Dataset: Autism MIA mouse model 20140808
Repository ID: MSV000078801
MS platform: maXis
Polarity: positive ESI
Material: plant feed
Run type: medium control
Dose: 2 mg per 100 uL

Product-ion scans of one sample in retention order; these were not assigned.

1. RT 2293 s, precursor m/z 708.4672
x=230.147 y=32
x=233.162 y=33
x=265.062 y=37
x=297.849 y=28
x=298.182 y=30
x=318.190 y=33
x=321.869 y=44
x=343.212 y=29
x=346.846 y=48
x=357.149 y=35
x=363.226 y=32
x=371.157 y=34
x=389.919 y=40
x=408.147 y=30
x=425.751 y=35
x=438.793 y=34
x=443.259 y=28
x=445.951 y=33
x=447.296 y=30
x=456.284 y=31
x=537.210 y=28
x=537.344 y=31
x=548.345 y=30
x=608.035 y=30
x=627.388 y=36
x=641.480 y=30
x=668.405 y=33
x=675.742 y=30
x=694.510 y=28
x=694.992 y=45
x=699.761 y=29
x=705.520 y=59
x=705.564 y=34
x=706.498 y=36
x=706.587 y=28
x=708.470 y=100

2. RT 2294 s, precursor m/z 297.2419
x=60.991 y=7
x=135.044 y=8
x=156.171 y=8
x=161.144 y=7
x=171.095 y=8
x=184.890 y=7
x=193.118 y=5
x=209.079 y=6
x=215.982 y=7
x=222.856 y=6
x=224.131 y=5
x=228.954 y=9
x=230.105 y=6
x=236.145 y=6
x=238.182 y=8
x=239.113 y=7
x=240.141 y=7
x=244.846 y=7
x=253.166 y=8
x=257.256 y=8
x=273.154 y=5
x=275.948 y=6
x=281.250 y=4
x=294.843 y=3
x=295.211 y=6
x=297.240 y=100

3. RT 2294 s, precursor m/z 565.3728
x=156.077 y=6
x=195.060 y=7
x=199.089 y=5
x=200.098 y=5
x=215.153 y=6
x=237.130 y=5
x=284.297 y=6
x=288.156 y=5
x=305.150 y=6
x=311.288 y=5
x=312.328 y=5
x=347.198 y=5
x=353.142 y=7
x=360.332 y=5
x=371.035 y=5
x=379.205 y=5
x=443.271 y=5
x=447.355 y=5
x=450.287 y=4
x=475.277 y=4
x=504.380 y=6
x=516.630 y=5
x=525.323 y=6
x=532.867 y=6
x=548.406 y=6
x=553.873 y=6
x=561.413 y=5
x=562.402 y=11
x=562.623 y=5
x=562.880 y=6
x=562.932 y=5
x=563.338 y=6
x=563.404 y=11
x=563.452 y=14
x=563.501 y=6
x=565.371 y=100

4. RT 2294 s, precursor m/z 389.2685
x=137.008 y=5
x=137.074 y=16
x=209.807 y=19
x=262.227 y=17
x=271.093 y=12
x=315.075 y=23
x=320.201 y=14
x=322.315 y=22
x=340.879 y=20
x=367.396 y=3
x=373.229 y=22
x=387.139 y=15
x=387.190 y=25
x=387.217 y=18
x=387.269 y=19
x=387.274 y=16
x=387.295 y=8
x=389.264 y=100

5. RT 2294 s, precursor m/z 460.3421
x=59.002 y=27
x=156.077 y=27
x=158.021 y=30
x=162.909 y=33
x=174.121 y=21
x=175.019 y=19
x=175.101 y=35
x=175.130 y=22
x=190.091 y=30
x=199.058 y=22
x=199.098 y=41
x=215.127 y=24
x=225.037 y=23
x=324.135 y=10
x=337.195 y=33
x=347.154 y=21
x=351.238 y=17
x=352.227 y=21
x=352.765 y=21
x=360.325 y=44
x=361.323 y=23
x=362.230 y=20
x=368.174 y=22
x=388.122 y=32
x=392.291 y=19
x=403.323 y=15
x=414.232 y=21
x=417.002 y=21
x=422.245 y=28
x=449.781 y=36
x=451.893 y=16
x=457.341 y=64
x=458.295 y=23
x=458.345 y=17
x=458.555 y=12
x=460.338 y=100

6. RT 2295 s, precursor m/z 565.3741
x=111.044 y=7
x=136.111 y=5
x=153.159 y=5
x=156.075 y=5
x=171.063 y=8
x=186.085 y=5
x=195.063 y=5
x=198.999 y=9
x=199.100 y=5
x=217.103 y=6
x=233.062 y=5
x=271.146 y=6
x=282.118 y=4
x=287.143 y=5
x=303.148 y=6
x=318.275 y=5
x=323.294 y=7
x=326.122 y=5
x=362.927 y=5
x=425.210 y=6
x=465.250 y=10
x=466.241 y=5
x=497.381 y=4
x=497.406 y=5
x=523.228 y=6
x=527.413 y=5
x=555.883 y=5
x=556.418 y=6
x=561.396 y=5
x=561.855 y=5
x=562.284 y=4
x=562.398 y=19
x=563.423 y=11
x=563.454 y=13
x=563.539 y=5
x=565.369 y=100

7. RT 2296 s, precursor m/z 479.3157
x=127.035 y=19
x=137.006 y=40
x=142.026 y=22
x=163.153 y=32
x=170.863 y=16
x=181.842 y=23
x=191.854 y=18
x=195.833 y=16
x=218.098 y=14
x=240.144 y=30
x=302.951 y=18
x=313.063 y=25
x=319.262 y=14
x=347.198 y=19
x=363.234 y=19
x=365.223 y=20
x=371.168 y=18
x=372.168 y=20
x=378.199 y=22
x=415.294 y=27
x=437.274 y=21
x=458.385 y=12
x=468.550 y=13
x=474.211 y=15
x=476.247 y=14
x=476.403 y=25
x=476.448 y=16
x=477.174 y=20
x=477.258 y=20
x=477.317 y=74
x=477.353 y=29
x=477.413 y=14
x=477.448 y=22
x=477.539 y=16
x=479.313 y=100

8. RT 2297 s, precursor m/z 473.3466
x=104.982 y=10
x=126.896 y=10
x=127.037 y=9
x=137.007 y=15
x=138.004 y=10
x=139.107 y=6
x=153.011 y=12
x=171.014 y=11
x=186.088 y=9
x=189.016 y=12
x=223.111 y=6
x=245.746 y=10
x=327.211 y=8
x=391.299 y=23
x=393.809 y=4
x=401.420 y=11
x=405.198 y=10
x=426.363 y=8
x=429.341 y=14
x=457.351 y=7
x=457.390 y=15
x=465.936 y=12
x=468.735 y=14
x=470.308 y=11
x=470.377 y=10
x=471.101 y=9
x=471.240 y=11
x=471.330 y=18
x=471.417 y=11
x=473.342 y=100

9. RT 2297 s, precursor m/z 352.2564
x=99.084 y=37
x=121.850 y=10
x=137.064 y=21
x=140.143 y=38
x=156.080 y=35
x=165.126 y=12
x=235.122 y=22
x=237.106 y=25
x=263.020 y=28
x=288.204 y=32
x=301.205 y=14
x=304.275 y=38
x=311.896 y=14
x=313.235 y=33
x=313.288 y=33
x=324.178 y=28
x=331.295 y=37
x=332.037 y=24
x=335.265 y=41
x=338.339 y=24
x=348.296 y=6
x=350.080 y=14
x=350.147 y=5
x=350.184 y=26
x=350.257 y=34
x=352.255 y=100

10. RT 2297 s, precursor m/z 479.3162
x=104.046 y=12
x=123.118 y=13
x=131.020 y=14
x=140.009 y=17
x=141.993 y=16
x=142.064 y=13
x=158.064 y=18
x=192.141 y=14
x=206.104 y=11
x=262.208 y=12
x=295.137 y=12
x=295.711 y=16
x=310.306 y=9
x=344.720 y=13
x=347.191 y=40
x=371.173 y=12
x=376.321 y=9
x=376.669 y=10
x=400.739 y=16
x=414.281 y=17
x=415.180 y=11
x=422.278 y=9
x=423.190 y=13
x=431.338 y=16
x=435.301 y=14
x=439.148 y=15
x=440.139 y=11
x=441.129 y=15
x=459.437 y=15
x=461.260 y=12
x=477.235 y=13
x=477.315 y=100
x=477.409 y=12
x=479.314 y=58

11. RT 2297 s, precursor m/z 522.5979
x=119.086 y=19
x=122.111 y=27
x=137.058 y=43
x=177.049 y=19
x=204.142 y=25
x=215.083 y=29
x=232.095 y=25
x=235.126 y=24
x=243.123 y=22
x=244.131 y=21
x=259.118 y=22
x=271.315 y=23
x=283.265 y=21
x=289.106 y=22
x=298.354 y=20
x=347.195 y=36
x=374.961 y=24
x=390.351 y=47
x=391.346 y=20
x=395.702 y=21
x=413.888 y=22
x=421.217 y=31
x=423.227 y=23
x=445.476 y=22
x=465.914 y=22
x=478.474 y=27
x=484.225 y=21
x=497.254 y=20
x=502.144 y=22
x=519.319 y=47
x=519.374 y=39
x=519.445 y=38
x=519.855 y=35
x=520.325 y=20
x=520.404 y=24
x=522.593 y=100

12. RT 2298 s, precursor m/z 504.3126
x=66.085 y=28
x=104.109 y=35
x=137.060 y=74
x=139.034 y=44
x=165.097 y=26
x=266.106 y=26
x=297.105 y=28
x=328.191 y=25
x=336.217 y=21
x=337.128 y=30
x=345.193 y=20
x=371.161 y=65
x=375.323 y=33
x=405.319 y=26
x=435.255 y=36
x=439.319 y=28
x=440.240 y=28
x=443.154 y=27
x=446.262 y=21
x=466.305 y=23
x=468.313 y=20
x=501.213 y=19
x=501.328 y=93
x=501.376 y=26
x=502.220 y=26
x=502.314 y=24
x=502.389 y=18
x=502.421 y=42
x=504.311 y=100

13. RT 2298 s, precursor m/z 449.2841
x=149.027 y=35
x=173.104 y=27
x=189.052 y=21
x=202.129 y=22
x=214.121 y=33
x=216.137 y=37
x=270.177 y=18
x=276.940 y=26
x=348.185 y=29
x=351.253 y=40
x=358.161 y=19
x=359.204 y=21
x=360.170 y=24
x=361.190 y=29
x=363.192 y=20
x=372.181 y=20
x=382.329 y=22
x=383.201 y=24
x=386.205 y=26
x=388.197 y=22
x=395.303 y=33
x=397.262 y=27
x=401.220 y=68
x=402.220 y=35
x=408.243 y=22
x=409.369 y=24
x=415.234 y=53
x=416.227 y=22
x=416.275 y=30
x=431.274 y=85
x=433.245 y=21
x=446.273 y=30
x=447.258 y=25
x=447.304 y=21
x=447.355 y=26
x=449.282 y=100

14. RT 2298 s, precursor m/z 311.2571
x=94.040 y=15
x=109.101 y=18
x=110.931 y=11
x=180.132 y=12
x=198.125 y=15
x=206.176 y=17
x=251.139 y=3
x=280.127 y=14
x=284.099 y=4
x=296.146 y=8
x=299.241 y=15
x=300.940 y=13
x=309.132 y=25
x=309.203 y=40
x=309.250 y=14
x=309.305 y=16
x=311.255 y=100

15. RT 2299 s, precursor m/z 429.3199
x=137.057 y=43
x=145.177 y=51
x=149.055 y=37
x=150.051 y=34
x=151.042 y=42
x=167.053 y=36
x=175.075 y=31
x=214.987 y=45
x=217.042 y=40
x=226.945 y=52
x=234.123 y=26
x=235.101 y=43
x=253.176 y=39
x=265.260 y=26
x=297.084 y=23
x=312.300 y=26
x=333.240 y=25
x=347.191 y=31
x=348.189 y=34
x=351.245 y=51
x=352.179 y=31
x=355.246 y=23
x=361.175 y=29
x=361.292 y=32
x=363.174 y=37
x=364.258 y=23
x=371.177 y=42
x=385.236 y=30
x=396.169 y=39
x=400.234 y=28
x=403.355 y=27
x=426.291 y=31
x=426.322 y=29
x=427.245 y=54
x=427.298 y=39
x=429.320 y=100

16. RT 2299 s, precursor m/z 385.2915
x=139.037 y=100
x=243.100 y=10
x=269.227 y=94
x=331.188 y=63
x=332.170 y=37
x=346.314 y=79
x=366.189 y=60
x=369.210 y=96
x=371.177 y=77
x=383.104 y=52
x=383.198 y=60
x=383.282 y=52

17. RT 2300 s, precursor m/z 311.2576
x=81.010 y=26
x=86.922 y=18
x=124.990 y=25
x=125.094 y=15
x=172.116 y=21
x=211.111 y=22
x=234.059 y=16
x=241.963 y=22
x=251.157 y=17
x=272.917 y=22
x=275.747 y=14
x=282.145 y=18
x=309.128 y=36
x=309.179 y=18
x=309.205 y=54
x=311.257 y=100

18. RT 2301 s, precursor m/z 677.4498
x=117.087 y=26
x=153.122 y=24
x=173.099 y=27
x=178.066 y=25
x=184.067 y=23
x=187.112 y=29
x=193.107 y=26
x=221.143 y=25
x=240.919 y=22
x=244.143 y=26
x=271.152 y=24
x=273.828 y=32
x=293.199 y=37
x=304.188 y=24
x=305.212 y=20
x=322.726 y=46
x=338.336 y=54
x=347.197 y=47
x=351.268 y=24
x=393.296 y=27
x=420.306 y=33
x=481.302 y=23
x=487.316 y=27
x=507.122 y=24
x=513.020 y=24
x=518.340 y=22
x=526.067 y=28
x=614.448 y=24
x=621.226 y=25
x=643.426 y=28
x=658.906 y=26
x=659.419 y=25
x=672.040 y=24
x=675.451 y=55
x=675.486 y=46
x=677.440 y=100

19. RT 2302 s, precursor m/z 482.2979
x=148.074 y=27
x=156.139 y=34
x=160.960 y=25
x=161.018 y=31
x=185.037 y=32
x=202.069 y=25
x=202.118 y=26
x=311.134 y=36
x=311.211 y=35
x=313.218 y=26
x=338.053 y=30
x=341.301 y=23
x=347.195 y=100
x=347.233 y=37
x=348.205 y=25
x=353.176 y=32
x=395.176 y=32
x=412.974 y=25
x=415.184 y=20
x=423.354 y=32
x=440.357 y=24
x=441.296 y=23
x=444.247 y=23
x=449.292 y=40
x=452.527 y=30
x=479.249 y=22
x=479.304 y=25
x=479.328 y=28
x=480.229 y=28
x=480.277 y=26
x=480.322 y=61
x=480.373 y=29
x=482.299 y=73

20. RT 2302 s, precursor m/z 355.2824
x=100.070 y=4
x=131.086 y=29
x=142.159 y=22
x=147.081 y=20
x=158.134 y=33
x=158.968 y=20
x=210.078 y=20
x=250.234 y=22
x=253.179 y=19
x=281.844 y=13
x=282.175 y=26
x=285.146 y=21
x=295.273 y=20
x=298.100 y=12
x=309.827 y=21
x=313.208 y=19
x=313.278 y=16
x=331.309 y=23
x=333.098 y=25
x=335.961 y=16
x=338.240 y=23
x=338.346 y=23
x=338.906 y=15
x=339.349 y=20
x=350.330 y=26
x=353.138 y=26
x=353.232 y=16
x=353.273 y=26
x=353.314 y=20
x=353.355 y=16
x=355.284 y=100

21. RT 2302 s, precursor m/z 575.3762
x=147.004 y=40
x=177.131 y=48
x=199.137 y=28
x=211.062 y=29
x=238.160 y=46
x=240.228 y=36
x=272.878 y=27
x=306.057 y=35
x=312.254 y=24
x=322.672 y=38
x=322.872 y=29
x=325.071 y=24
x=347.180 y=36
x=371.159 y=71
x=372.158 y=23
x=373.158 y=23
x=373.226 y=41
x=409.164 y=29
x=418.115 y=30
x=426.868 y=29
x=439.156 y=34
x=439.848 y=27
x=441.301 y=23
x=508.152 y=27
x=516.368 y=36
x=572.549 y=30
x=573.301 y=32
x=573.386 y=36
x=573.435 y=49
x=575.373 y=100

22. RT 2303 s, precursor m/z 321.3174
x=167.112 y=30
x=198.803 y=33
x=217.987 y=29
x=237.900 y=26
x=240.129 y=41
x=257.760 y=30
x=275.160 y=25
x=279.233 y=25
x=319.064 y=36
x=319.227 y=100

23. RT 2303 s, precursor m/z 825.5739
x=117.096 y=61
x=125.092 y=59
x=131.111 y=58
x=145.103 y=72
x=161.107 y=54
x=184.075 y=61
x=196.103 y=49
x=221.140 y=52
x=226.951 y=63
x=282.172 y=59
x=347.193 y=97
x=390.859 y=61
x=399.247 y=63
x=415.177 y=51
x=419.178 y=54
x=427.239 y=52
x=485.386 y=55
x=545.378 y=62
x=547.359 y=54
x=552.172 y=70
x=579.324 y=54
x=619.586 y=54
x=647.515 y=63
x=652.606 y=54
x=700.509 y=55
x=714.492 y=58
x=733.813 y=56
x=737.352 y=68
x=762.597 y=52
x=772.322 y=69
x=772.958 y=56
x=822.225 y=76
x=822.562 y=66
x=822.695 y=54
x=823.247 y=51
x=823.534 y=100

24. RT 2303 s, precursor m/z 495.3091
x=146.111 y=61
x=157.085 y=60
x=158.963 y=52
x=163.125 y=55
x=226.948 y=100
x=256.143 y=65
x=283.262 y=50
x=287.138 y=40
x=299.097 y=76
x=300.888 y=59
x=309.201 y=60
x=312.096 y=44
x=360.197 y=44
x=362.870 y=40
x=363.227 y=38
x=369.130 y=47
x=371.185 y=41
x=394.963 y=38
x=423.248 y=40
x=427.270 y=45
x=437.258 y=55
x=438.269 y=42
x=454.217 y=48
x=457.385 y=41
x=463.278 y=39
x=464.032 y=42
x=475.278 y=44
x=475.399 y=42
x=476.397 y=44
x=477.313 y=53
x=492.297 y=44
x=493.253 y=49
x=493.301 y=51
x=493.365 y=39
x=493.400 y=48
x=495.309 y=59

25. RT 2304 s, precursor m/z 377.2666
x=105.930 y=26
x=106.951 y=13
x=149.042 y=19
x=179.119 y=14
x=207.088 y=15
x=207.245 y=7
x=237.109 y=17
x=240.919 y=21
x=242.762 y=9
x=253.135 y=17
x=261.050 y=18
x=271.176 y=17
x=280.910 y=17
x=284.989 y=18
x=298.299 y=14
x=300.816 y=19
x=313.236 y=15
x=329.150 y=19
x=335.674 y=15
x=339.170 y=11
x=345.234 y=19
x=349.724 y=11
x=356.939 y=11
x=375.169 y=16
x=375.248 y=35
x=375.299 y=15
x=377.270 y=100

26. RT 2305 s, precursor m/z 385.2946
x=76.070 y=23
x=86.038 y=26
x=158.081 y=29
x=202.140 y=11
x=281.260 y=17
x=310.100 y=21
x=326.388 y=23
x=339.379 y=19
x=347.251 y=24
x=382.244 y=28
x=383.178 y=12
x=383.269 y=19
x=383.311 y=12
x=385.289 y=100

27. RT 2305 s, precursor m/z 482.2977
x=173.081 y=18
x=203.086 y=14
x=213.006 y=17
x=221.099 y=21
x=226.266 y=28
x=240.231 y=18
x=242.927 y=25
x=257.243 y=16
x=265.870 y=23
x=266.188 y=17
x=275.147 y=18
x=276.170 y=22
x=281.935 y=22
x=295.024 y=16
x=300.140 y=23
x=313.211 y=17
x=345.237 y=25
x=347.201 y=100
x=348.159 y=17
x=348.198 y=29
x=349.196 y=18
x=371.097 y=18
x=373.165 y=21
x=405.211 y=15
x=408.151 y=17
x=415.181 y=24
x=417.441 y=16
x=479.331 y=16
x=479.371 y=20
x=480.312 y=30
x=480.417 y=15
x=482.295 y=63

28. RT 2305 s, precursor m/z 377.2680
x=122.074 y=13
x=159.995 y=17
x=181.839 y=14
x=240.910 y=11
x=247.123 y=20
x=249.245 y=14
x=262.972 y=14
x=265.072 y=6
x=276.154 y=11
x=279.110 y=14
x=287.047 y=10
x=291.255 y=16
x=303.235 y=13
x=309.285 y=14
x=323.227 y=12
x=331.203 y=17
x=334.156 y=16
x=334.192 y=11
x=335.149 y=18
x=335.280 y=19
x=340.277 y=22
x=345.197 y=17
x=356.267 y=18
x=362.181 y=15
x=365.197 y=13
x=372.174 y=5
x=374.426 y=6
x=375.173 y=13
x=375.250 y=24
x=377.268 y=100

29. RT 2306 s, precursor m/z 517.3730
x=122.094 y=11
x=156.137 y=13
x=188.066 y=15
x=189.120 y=16
x=196.104 y=13
x=208.134 y=11
x=226.951 y=11
x=243.128 y=14
x=261.841 y=10
x=283.041 y=11
x=288.964 y=12
x=303.121 y=18
x=375.662 y=13
x=376.202 y=13
x=389.009 y=11
x=389.337 y=15
x=410.949 y=11
x=417.250 y=16
x=421.209 y=15
x=429.268 y=10
x=433.250 y=11
x=434.116 y=10
x=440.934 y=9
x=471.224 y=12
x=472.887 y=19
x=473.352 y=13
x=475.451 y=10
x=497.374 y=15
x=500.199 y=14
x=509.333 y=9
x=514.278 y=12
x=514.603 y=15
x=514.779 y=10
x=515.293 y=16
x=515.355 y=33
x=517.373 y=100

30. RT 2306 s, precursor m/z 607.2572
x=143.067 y=21
x=195.995 y=16
x=226.948 y=18
x=255.234 y=17
x=265.166 y=20
x=265.961 y=15
x=271.267 y=20
x=296.937 y=18
x=331.228 y=16
x=369.944 y=19
x=433.200 y=15
x=447.211 y=15
x=447.452 y=15
x=459.221 y=15
x=473.196 y=17
x=483.259 y=15
x=497.427 y=16
x=499.323 y=18
x=519.210 y=24
x=519.243 y=29
x=520.253 y=17
x=521.270 y=15
x=530.213 y=20
x=541.484 y=18
x=547.489 y=15
x=549.241 y=16
x=561.257 y=15
x=564.442 y=20
x=577.354 y=16
x=577.837 y=15
x=579.252 y=22
x=600.814 y=16
x=603.757 y=18
x=605.327 y=18
x=605.422 y=41
x=607.257 y=100

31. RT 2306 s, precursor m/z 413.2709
x=147.082 y=32
x=159.139 y=23
x=203.038 y=28
x=279.140 y=18
x=281.260 y=23
x=300.878 y=8
x=311.994 y=24
x=337.809 y=28
x=343.145 y=28
x=343.230 y=42
x=344.946 y=18
x=347.187 y=44
x=348.052 y=23
x=348.198 y=28
x=368.874 y=20
x=369.099 y=28
x=369.183 y=23
x=371.160 y=100
x=372.169 y=50
x=373.159 y=30
x=373.222 y=15
x=377.952 y=28
x=410.288 y=11
x=410.386 y=35
x=413.265 y=60

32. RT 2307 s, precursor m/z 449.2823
x=160.078 y=18
x=165.151 y=15
x=186.091 y=31
x=188.105 y=22
x=201.121 y=15
x=202.126 y=29
x=203.131 y=19
x=217.141 y=16
x=226.137 y=17
x=226.984 y=19
x=240.138 y=22
x=242.149 y=17
x=276.223 y=20
x=287.114 y=20
x=294.208 y=15
x=341.191 y=19
x=345.351 y=16
x=359.215 y=26
x=361.192 y=23
x=370.797 y=17
x=373.200 y=16
x=375.194 y=18
x=379.255 y=16
x=385.236 y=21
x=387.209 y=22
x=388.214 y=30
x=392.256 y=18
x=401.219 y=90
x=402.228 y=19
x=405.246 y=22
x=418.256 y=15
x=431.269 y=76
x=432.265 y=29
x=433.282 y=18
x=435.253 y=17
x=449.281 y=100

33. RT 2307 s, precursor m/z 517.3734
x=105.000 y=12
x=120.969 y=16
x=122.098 y=9
x=137.058 y=13
x=165.015 y=15
x=173.096 y=18
x=177.043 y=14
x=200.101 y=16
x=202.123 y=17
x=203.103 y=11
x=215.959 y=13
x=226.029 y=15
x=232.094 y=14
x=291.224 y=13
x=296.258 y=12
x=309.207 y=12
x=311.151 y=15
x=336.330 y=12
x=339.371 y=10
x=355.309 y=9
x=379.275 y=12
x=382.843 y=16
x=389.340 y=17
x=393.375 y=13
x=442.852 y=12
x=450.810 y=15
x=470.895 y=10
x=475.464 y=9
x=476.475 y=10
x=482.290 y=14
x=498.283 y=12
x=514.376 y=11
x=515.349 y=28
x=515.382 y=23
x=515.437 y=12
x=517.371 y=100

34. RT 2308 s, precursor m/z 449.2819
x=161.132 y=8
x=173.087 y=18
x=174.094 y=9
x=185.123 y=11
x=187.101 y=12
x=199.117 y=9
x=199.148 y=10
x=201.120 y=12
x=202.124 y=9
x=216.100 y=20
x=216.132 y=15
x=228.139 y=9
x=257.172 y=8
x=347.169 y=16
x=359.211 y=15
x=360.204 y=9
x=361.206 y=9
x=372.185 y=8
x=373.186 y=14
x=373.902 y=10
x=375.198 y=11
x=375.223 y=8
x=378.267 y=12
x=387.208 y=13
x=388.208 y=13
x=401.220 y=27
x=402.223 y=21
x=415.239 y=12
x=416.246 y=9
x=431.269 y=63
x=432.267 y=23
x=433.252 y=14
x=433.460 y=11
x=447.228 y=9
x=447.266 y=10
x=449.279 y=100

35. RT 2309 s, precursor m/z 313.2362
x=97.061 y=8
x=124.936 y=7
x=156.838 y=7
x=167.040 y=5
x=195.135 y=8
x=213.165 y=4
x=218.151 y=3
x=258.226 y=6
x=269.161 y=4
x=278.794 y=7
x=300.680 y=6
x=306.154 y=3
x=307.325 y=4
x=309.676 y=12
x=310.920 y=4
x=311.207 y=8
x=311.254 y=42
x=313.234 y=100

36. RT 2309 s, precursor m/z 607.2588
x=129.981 y=24
x=132.983 y=18
x=133.840 y=24
x=175.130 y=20
x=236.090 y=20
x=252.069 y=21
x=252.979 y=23
x=282.268 y=25
x=284.270 y=18
x=297.187 y=21
x=305.135 y=20
x=315.227 y=22
x=323.874 y=17
x=333.948 y=17
x=369.370 y=21
x=430.921 y=20
x=434.259 y=21
x=437.919 y=28
x=468.283 y=21
x=475.220 y=23
x=478.221 y=20
x=498.403 y=22
x=508.475 y=18
x=519.228 y=29
x=522.209 y=22
x=541.436 y=21
x=547.236 y=24
x=547.870 y=25
x=549.258 y=18
x=564.394 y=22
x=586.319 y=21
x=589.266 y=28
x=595.603 y=22
x=605.425 y=89
x=605.527 y=19
x=607.253 y=100

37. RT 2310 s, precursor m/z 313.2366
x=70.055 y=5
x=84.120 y=5
x=104.855 y=9
x=147.084 y=9
x=172.798 y=5
x=221.998 y=8
x=232.276 y=6
x=245.781 y=6
x=260.882 y=5
x=268.030 y=6
x=285.842 y=6
x=290.694 y=5
x=293.080 y=6
x=297.969 y=7
x=301.868 y=6
x=309.333 y=4
x=309.869 y=4
x=309.974 y=4
x=311.032 y=2
x=311.144 y=3
x=311.204 y=4
x=311.256 y=48
x=311.289 y=7
x=311.702 y=3
x=313.233 y=100

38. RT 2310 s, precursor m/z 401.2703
x=109.101 y=34
x=129.986 y=29
x=132.985 y=27
x=136.037 y=31
x=170.071 y=38
x=172.114 y=43
x=195.191 y=16
x=201.084 y=34
x=218.098 y=22
x=219.071 y=13
x=250.257 y=35
x=265.266 y=32
x=267.149 y=37
x=300.877 y=21
x=301.851 y=27
x=329.179 y=24
x=329.847 y=24
x=332.181 y=39
x=335.058 y=26
x=357.269 y=33
x=361.292 y=25
x=373.191 y=23
x=380.306 y=36
x=383.333 y=35
x=386.217 y=43
x=396.478 y=19
x=397.397 y=14
x=399.206 y=46
x=399.265 y=62
x=399.306 y=44
x=401.266 y=100

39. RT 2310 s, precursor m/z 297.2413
x=158.194 y=29
x=158.960 y=49
x=161.016 y=32
x=163.000 y=29
x=194.192 y=41
x=222.787 y=20
x=225.061 y=16
x=226.164 y=12
x=226.950 y=24
x=227.953 y=29
x=228.957 y=16
x=278.342 y=17
x=278.910 y=15
x=284.206 y=7
x=284.915 y=15
x=297.241 y=100

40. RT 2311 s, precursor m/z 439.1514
x=100.074 y=36
x=109.103 y=17
x=129.054 y=34
x=140.007 y=36
x=142.947 y=5
x=175.114 y=25
x=226.125 y=31
x=251.126 y=24
x=266.190 y=20
x=275.024 y=15
x=276.226 y=31
x=295.164 y=10
x=300.239 y=25
x=340.259 y=35
x=369.168 y=31
x=371.165 y=100
x=371.238 y=38
x=372.162 y=22
x=372.197 y=8
x=373.156 y=17
x=373.910 y=15
x=374.745 y=24
x=378.327 y=24
x=390.858 y=25
x=392.661 y=7
x=394.228 y=13
x=423.276 y=28
x=426.712 y=30
x=436.281 y=18
x=437.246 y=37
x=437.299 y=14
